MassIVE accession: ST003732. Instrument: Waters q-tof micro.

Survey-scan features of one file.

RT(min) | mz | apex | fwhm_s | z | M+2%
7.16 | 377.325 | 4.6e2 | 4 | - | -
7.16 | 449.268 | 7.8e2 | 2 | - | -
7.16 | 686.434 | 7.5e2 | 4 | - | -
7.16 | 226.183 | 5.4e2 | 2 | - | -
7.16 | 217.106 | 5.1e2 | 4 | - | -
7.16 | 710.516 | 4.7e2 | 2 | - | -
7.16 | 685.424 | 8.8e2 | 1 | - | -
7.16 | 339.344 | 6.1e2 | 2 | - | -
7.16 | 512.416 | 6.1e2 | 1 | - | -
7.16 | 371.322 | 5.6e2 | 3 | - | -
7.17 | 685.453 | 7.1e2 | 1 | - | -
7.17 | 482.401 | 6.1e2 | 7 | - | -
7.17 | 449.286 | 5.9e2 | 2 | - | -
7.17 | 269.967 | 5.0e2 | 2 | - | -
7.17 | 288.924 | 1.1e3 | 2 | - | -
7.17 | 723.515 | 6.1e2 | 2 | - | -
7.18 | 998.340 | 1.1e3 | 1 | - | -
7.18 | 103.957 | 7.8e2 | 1 | - | -
7.18 | 665.471 | 4.5e2 | 2 | - | -
7.18 | 449.274 | 4.8e2 | 1 | - | -
7.18 | 139.122 | 8.0e2 | 3 | - | -
7.18 | 736.539 | 5.6e2 | 4 | 1 | -
7.18 | 304.301 | 5.3e2 | 3 | - | -
7.19 | 179.033 | 9.5e2 | 3 | - | -
7.19 | 135.084 | 6.7e2 | 6 | - | -
7.19 | 1129.318 | 6.6e2 | 2 | 1 | -
7.19 | 707.485 | 6.0e2 | 4 | - | -
7.19 | 220.937 | 5.3e2 | 3 | - | -
7.19 | 430.910 | 4.5e2 | 4 | - | -
7.19 | 707.494 | 9.5e2 | 4 | - | -
7.19 | 393.294 | 5.8e2 | 3 | - | -
7.19 | 1128.312 | 5.3e2 | 2 | - | -
7.19 | 430.916 | 5.1e2 | 3 | - | -
7.19 | 773.623 | 4.5e2 | 2 | - | -
7.19 | 709.501 | 7.5e2 | 1 | - | -
7.19 | 279.097 | 5.8e2 | 2 | - | -
7.19 | 540.448 | 4.9e2 | 2 | - | -
7.19 | 167.158 | 4.6e2 | 1 | - | -
7.20 | 239.149 | 1.1e3 | 3 | - | -
7.20 | 995.327 | 9.6e2 | 2 | - | -
7.20 | 665.454 | 9.3e2 | 1 | - | -
7.20 | 570.457 | 8.2e2 | 1 | - | -
7.20 | 100.112 | 6.2e2 | 6 | - | -
7.20 | 173.078 | 4.8e2 | 2 | - | -
7.20 | 701.413 | 1.3e3 | 3 | - | -
7.20 | 240.228 | 4.7e2 | 2 | - | -
7.21 | 279.092 | 7.9e2 | 10 | - | -
7.21 | 887.675 | 5.8e2 | 2 | - | -
7.21 | 129.056 | 5.6e2 | 5 | - | -
7.21 | 512.408 | 4.6e2 | 3 | - | -
7.22 | 902.652 | 9.8e2 | 2 | - | -
7.22 | 242.923 | 5.0e2 | 4 | - | -
7.22 | 921.747 | 1.2e3 | 3 | 1 | -
7.22 | 605.469 | 1.2e3 | 5 | - | -
7.22 | 881.720 | 1.0e3 | 2 | - | -
7.22 | 125.989 | 6.6e2 | 2 | - | -
7.22 | 723.495 | 5.9e2 | 2 | - | -
7.22 | 145.016 | 5.3e2 | 3 | - | -
7.22 | 779.680 | 5.1e2 | 1 | - | -
7.22 | 221.117 | 4.8e2 | 2 | - | -
7.22 | 732.626 | 9.0e2 | 1 | - | -
7.22 | 731.602 | 7.8e2 | 3 | - | -
7.22 | 139.127 | 6.1e2 | 1 | - | -
7.22 | 1172.966 | 5.6e2 | 1 | - | -
7.22 | 128.147 | 4.9e2 | 1 | - | -
7.23 | 685.435 | 1.3e3 | 4 | 1 | -
7.23 | 732.608 | 6.4e2 | 2 | - | -
7.23 | 197.081 | 6.4e2 | 2 | - | -
7.23 | 226.180 | 5.9e2 | 3 | - | -
7.23 | 362.926 | 5.2e2 | 1 | - | -
7.24 | 215.183 | 8.8e2 | 3 | - | -
7.24 | 159.117 | 1.0e3 | 3 | - | -
7.24 | 195.125 | 9.2e2 | 2 | - | -
7.24 | 736.539 | 7.0e2 | 2 | - | -
7.24 | 233.226 | 6.5e2 | 2 | - | -
7.25 | 257.225 | 1.2e3 | 2 | - | -
7.25 | 203.179 | 1.1e3 | 3 | - | -
7.25 | 733.718 | 9.2e2 | 2 | - | -
7.25 | 163.147 | 8.2e2 | 2 | - | -
7.25 | 665.475 | 7.3e2 | 2 | - | -
7.25 | 1153.049 | 6.6e2 | 2 | - | -
7.25 | 236.168 | 4.6e2 | 2 | - | -
7.25 | 135.116 | 1.1e3 | 2 | - | -
7.25 | 109.101 | 9.7e2 | 3 | - | -
7.25 | 231.212 | 7.3e2 | 2 | - | -
7.25 | 1171.973 | 6.1e2 | 5 | - | -
7.25 | 123.117 | 5.8e2 | 3 | - | -
7.25 | 219.211 | 5.4e2 | 2 | - | -
7.25 | 321.313 | 5.0e2 | 3 | - | -
7.25 | 732.709 | 4.7e2 | 2 | - | -
7.26 | 585.544 | 1.2e3 | 2 | - | -
7.26 | 217.198 | 9.2e2 | 2 | - | -
7.26 | 680.683 | 7.5e2 | 3 | - | -
7.26 | 171.121 | 6.3e2 | 2 | - | -
7.26 | 612.568 | 6.2e2 | 4 | - | -
7.26 | 482.396 | 5.8e2 | 3 | - | -
7.26 | 1173.005 | 5.4e2 | 3 | - | -
7.27 | 752.682 | 5.6e2 | 3 | - | -
7.27 | 430.913 | 4.7e2 | 3 | - | -
7.27 | 724.708 | 8.0e2 | 1 | - | -
7.27 | 220.934 | 7.5e2 | 5 | - | -
7.27 | 686.430 | 6.2e2 | 2 | - | -
7.27 | 526.427 | 7.0e2 | 2 | - | -
7.27 | 240.229 | 5.9e2 | 3 | - | -
7.27 | 736.541 | 5.6e2 | 2 | - | -
7.27 | 482.404 | 4.6e2 | 2 | - | -
7.28 | 746.698 | 1.2e3 | 2 | 1 | -
7.28 | 393.294 | 6.4e2 | 1 | - | -
7.28 | 724.725 | 7.5e2 | 1 | - | -
7.28 | 89.061 | 6.2e2 | 3 | - | -
7.28 | 606.475 | 5.0e2 | 1 | - | -
7.28 | 321.318 | 4.6e2 | 2 | - | -
7.29 | 239.148 | 1.1e3 | 5 | - | -
7.29 | 709.517 | 8.4e2 | 3 | - | -
7.29 | 685.436 | 1.2e3 | 2 | - | -
7.29 | 681.497 | 7.4e2 | 2 | - | -
7.30 | 135.085 | 7.9e2 | 2 | - | -
7.30 | 731.683 | 6.0e2 | 1 | - | -
7.30 | 217.109 | 5.6e2 | 3 | - | -
7.30 | 394.331 | 4.6e2 | 2 | - | -
7.30 | 195.123 | 1.3e3 | 2 | - | -
7.30 | 570.447 | 7.0e2 | 1 | - | -
7.30 | 714.670 | 6.3e2 | 3 | - | -
7.30 | 150.027 | 5.7e2 | 6 | - | -
7.31 | 100.112 | 6.1e2 | 7 | - | -
7.31 | 614.485 | 6.1e2 | 1 | - | -
7.31 | 825.633 | 5.0e2 | 1 | 1 | -
7.31 | 103.956 | 7.3e2 | 8 | - | -
7.31 | 114.095 | 6.5e2 | 1 | - | -
7.31 | 799.625 | 5.0e2 | 1 | 1 | -
7.31 | 130.160 | 1.1e3 | 4 | - | -
7.31 | 707.483 | 7.1e2 | 3 | - | -
7.31 | 783.657 | 5.9e2 | 2 | - | -
7.31 | 145.017 | 5.6e2 | 4 | - | -
7.31 | 723.511 | 4.6e2 | 3 | - | -
7.32 | 90.977 | 1.3e3 | 9 | - | -
7.32 | 133.085 | 6.8e2 | 4 | - | -
7.32 | 164.012 | 6.3e2 | 5 | - | -
7.32 | 744.680 | 5.5e2 | 3 | 1 | -
7.32 | 319.288 | 5.2e2 | 2 | - | -
7.32 | 226.181 | 4.9e2 | 4 | - | -
7.32 | 283.173 | 7.8e2 | 4 | - | -
7.32 | 778.687 | 7.0e2 | 1 | - | -
7.32 | 709.495 | 4.6e2 | 1 | - | -
7.33 | 722.496 | 9.1e2 | 1 | - | -
7.33 | 128.954 | 7.9e2 | 8 | - | -
7.33 | 825.647 | 6.5e2 | 2 | - | -
7.33 | 332.331 | 4.7e2 | 2 | - | -
7.33 | 150.129 | 4.6e2 | 2 | - | -
7.33 | 242.925 | 7.1e2 | 4 | - | -
7.33 | 799.617 | 5.9e2 | 1 | - | -
7.33 | 362.920 | 4.6e2 | 1 | - | -
7.33 | 220.935 | 9.0e2 | 6 | - | -
7.33 | 702.405 | 6.6e2 | 3 | - | -
7.33 | 219.176 | 5.9e2 | 5 | - | -
7.33 | 468.397 | 5.2e2 | 3 | - | -
7.34 | 139.127 | 8.3e2 | 2 | - | -
7.34 | 164.143 | 5.8e2 | 2 | - | -
7.34 | 891.685 | 5.0e2 | 1 | - | -
7.34 | 496.428 | 5.0e2 | 2 | - | -
7.34 | 135.080 | 4.8e2 | 2 | - | -
7.34 | 709.514 | 8.2e2 | 1 | - | -
7.34 | 327.201 | 4.6e2 | 7 | - | -
7.35 | 512.416 | 8.2e2 | 1 | - | -
7.35 | 283.178 | 6.8e2 | 3 | - | -
7.35 | 891.664 | 5.3e2 | 3 | - | -
7.35 | 150.026 | 7.2e2 | 1 | - | -
7.35 | 393.310 | 5.5e2 | 2 | - | -
7.35 | 703.405 | 5.2e2 | 3 | - | -
7.36 | 934.869 | 1.1e3 | 4 | - | -
7.36 | 304.301 | 6.2e2 | 4 | - | -
7.36 | 158.963 | 1.2e3 | 1 | - | -
7.36 | 279.091 | 6.2e2 | 4 | - | -
7.36 | 723.513 | 7.5e2 | 2 | - | -
7.36 | 128.144 | 5.6e2 | 4 | - | -
7.36 | 658.505 | 4.9e2 | 4 | - | -
7.36 | 377.332 | 4.7e2 | 1 | - | -
7.37 | 239.149 | 1.3e3 | 6 | - | -
7.37 | 145.018 | 5.3e2 | 2 | - | -
7.37 | 960.891 | 4.9e2 | 2 | 1 | -
7.37 | 267.971 | 4.8e2 | 2 | - | -
7.37 | 570.456 | 9.0e2 | 3 | - | -
7.37 | 709.500 | 6.0e2 | 1 | - | -
7.37 | 975.745 | 5.6e2 | 2 | - | -
7.37 | 991.703 | 5.5e2 | 1 | - | -
7.37 | 283.175 | 6.5e2 | 3 | - | -
7.37 | 226.181 | 6.2e2 | 2 | - | -
7.37 | 736.544 | 5.3e2 | 1 | - | -
7.38 | 992.729 | 7.3e2 | 2 | - | -
7.38 | 167.152 | 5.0e2 | 8 | - | -
7.38 | 707.498 | 8.6e2 | 4 | - | -
7.38 | 771.648 | 7.1e2 | 3 | 1 | -
7.38 | 393.300 | 6.9e2 | 7 | - | -
7.38 | 242.925 | 6.4e2 | 6 | - | -
7.38 | 788.624 | 5.6e2 | 6 | - | -
7.38 | 875.694 | 4.6e2 | 4 | - | -
7.39 | 991.731 | 8.2e2 | 1 | - | -
7.39 | 766.684 | 6.9e2 | 5 | 1 | -
7.39 | 762.599 | 5.4e2 | 3 | - | -
7.39 | 707.513 | 5.3e2 | 3 | - | -
